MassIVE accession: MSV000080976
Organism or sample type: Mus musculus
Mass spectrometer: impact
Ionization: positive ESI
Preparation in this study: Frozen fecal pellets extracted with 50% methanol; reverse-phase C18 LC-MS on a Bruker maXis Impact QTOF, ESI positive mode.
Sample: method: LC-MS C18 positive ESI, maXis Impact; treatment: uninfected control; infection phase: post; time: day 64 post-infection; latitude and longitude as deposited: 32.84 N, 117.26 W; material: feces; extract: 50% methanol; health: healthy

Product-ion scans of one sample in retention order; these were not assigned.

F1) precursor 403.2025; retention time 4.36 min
{116.075, 3}, {119.090, 4}, {120.085, 5}, {130.068, 3}, {273.132, 4}, {273.169, 9}, {331.175, 100}, {332.177, 17}, {345.189, 8}, {401.286, 5}

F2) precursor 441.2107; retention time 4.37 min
{117.038, 4}, {145.032, 34}, {146.035, 3}, {149.063, 4}, {177.058, 100}, {178.061, 12}, {248.131, 2}, {265.157, 9}

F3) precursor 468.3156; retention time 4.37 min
{86.101, 10}, {110.076, 60}, {156.080, 100}, {157.083, 7}, {157.137, 6}, {199.183, 5}, {244.168, 5}, {422.302, 19}, {423.304, 7}, {466.295, 5}

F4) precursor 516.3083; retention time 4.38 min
{110.075, 24}, {126.026, 100}, {136.079, 62}, {159.121, 20}, {161.136, 19}, {319.246, 21}, {337.254, 58}, {355.266, 29}, {462.268, 37}, {480.278, 20}

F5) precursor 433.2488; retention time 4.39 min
{159.096, 6}, {177.055, 5}, {229.079, 9}, {247.089, 19}, {333.173, 7}, {351.187, 21}, {352.194, 5}, {361.221, 100}, {362.225, 22}, {369.195, 15}

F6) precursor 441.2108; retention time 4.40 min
{117.037, 5}, {145.032, 36}, {146.035, 4}, {149.063, 5}, {177.058, 100}, {178.061, 12}, {248.131, 2}, {265.157, 8}

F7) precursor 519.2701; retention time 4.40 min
{86.102, 10}, {110.075, 29}, {120.085, 17}, {126.026, 18}, {136.079, 100}, {137.082, 11}, {209.142, 17}, {237.138, 12}, {249.162, 17}, {386.188, 12}

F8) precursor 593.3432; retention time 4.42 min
{343.167, 100}, {344.174, 73}, {345.178, 15}, {466.235, 6}, {467.241, 6}, {468.250, 16}, {469.257, 13}, {470.261, 4}, {591.319, 14}

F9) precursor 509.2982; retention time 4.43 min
{85.033, 19}, {126.026, 45}, {259.195, 21}, {297.207, 13}, {343.169, 20}, {344.174, 13}, {384.275, 77}, {385.280, 20}, {507.312, 15}, {509.291, 100}

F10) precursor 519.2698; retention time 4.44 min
{86.101, 16}, {110.076, 40}, {120.085, 21}, {126.026, 39}, {136.079, 100}, {209.141, 23}, {235.109, 13}, {237.137, 16}, {249.162, 29}, {337.253, 19}

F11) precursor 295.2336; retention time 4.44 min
{124.079, 97}, {125.088, 36}, {136.079, 45}, {164.074, 75}, {211.126, 78}, {225.142, 38}, {270.140, 29}, {271.143, 33}, {283.144, 42}, {285.163, 100}

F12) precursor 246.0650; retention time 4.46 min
{173.086, 11}, {182.064, 12}, {184.078, 8}, {201.039, 8}, {204.050, 24}, {212.074, 35}, {213.080, 15}, {228.050, 100}, {229.048, 9}, {246.061, 15}
